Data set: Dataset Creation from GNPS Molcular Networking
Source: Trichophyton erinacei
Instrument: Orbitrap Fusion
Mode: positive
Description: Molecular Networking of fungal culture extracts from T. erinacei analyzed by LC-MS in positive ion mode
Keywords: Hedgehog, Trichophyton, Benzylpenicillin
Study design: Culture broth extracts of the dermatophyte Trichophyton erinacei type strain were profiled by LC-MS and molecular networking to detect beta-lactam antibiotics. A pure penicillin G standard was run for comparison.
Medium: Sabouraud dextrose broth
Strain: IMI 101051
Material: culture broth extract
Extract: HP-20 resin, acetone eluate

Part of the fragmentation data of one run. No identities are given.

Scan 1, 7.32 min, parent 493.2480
Product m/z: 465.208 475.245 466.213 351.224 406.184 476.282 380.154 448.229 422.196 396.158 436.219 283.151 447.260 352.135 325.098 294.104
INTENSITY: 100 49 18 17 16 12 12 12 9 8 6 6 6 5 4 4

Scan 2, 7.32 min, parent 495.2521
Product m/z: 467.277 477.224 466.328 476.264 396.190 450.260 382.299 393.329 468.165
INTENSITY: 100 39 22 13 12 10 6 6 5

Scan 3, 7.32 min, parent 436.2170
Product m/z: 408.195 409.219 226.089 268.079 418.198 323.118 240.186
INTENSITY: 100 24 11 10 9 8 8

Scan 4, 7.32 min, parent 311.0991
Product m/z: 283.115 293.096 301.134 294.056 284.152 221.138 265.110 302.136
INTENSITY: 100 88 23 19 16 12 5 4

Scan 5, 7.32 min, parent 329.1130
Product m/z: 311.085 312.124 293.124
INTENSITY: 100 26 13

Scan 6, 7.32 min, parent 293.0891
Product m/z: 275.086 250.103 247.109 233.016 265.065 205.090 276.109 248.027 206.191 249.032 263.024 219.155 231.077 250.959 221.090
INTENSITY: 100 31 31 28 23 22 19 12 9 9 8 5 5 5 5

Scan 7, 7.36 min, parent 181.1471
Product m/z: 153.164 70.052 67.974
INTENSITY: 100 11 5

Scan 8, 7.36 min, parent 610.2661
Product m/z: 286.103 343.144 422.246 287.067 189.186 535.239 592.331 268.088 404.138 344.095 593.414 394.325
INTENSITY: 100 49 32 15 14 11 11 9 7 7 5 5

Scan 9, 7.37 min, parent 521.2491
Product m/z: 408.188 493.242 503.242 477.208 409.148 476.181 419.122 504.184 494.301 311.231 379.258 238.086 283.092 380.111 475.460 323.124 424.378 391.252 354.103 434.151 363.098 351.103
INTENSITY: 100 62 42 31 20 18 14 10 10 10 9 6 6 6 5 5 5 5 5 4 4 4

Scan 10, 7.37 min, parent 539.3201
Product m/z: 521.279 522.269 511.374 408.150 238.098 495.312 503.229 512.290
INTENSITY: 100 29 14 13 11 7 5 5

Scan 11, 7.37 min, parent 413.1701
Product m/z: 385.258 300.126 243.113 395.143 367.153 227.225 284.149 245.176 199.193
INTENSITY: 100 36 19 18 14 11 9 5 5

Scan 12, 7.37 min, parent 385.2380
Product m/z: 311.171 283.170 312.105 368.174 300.104 367.185 284.227 272.131
INTENSITY: 100 19 17 15 15 8 7 6
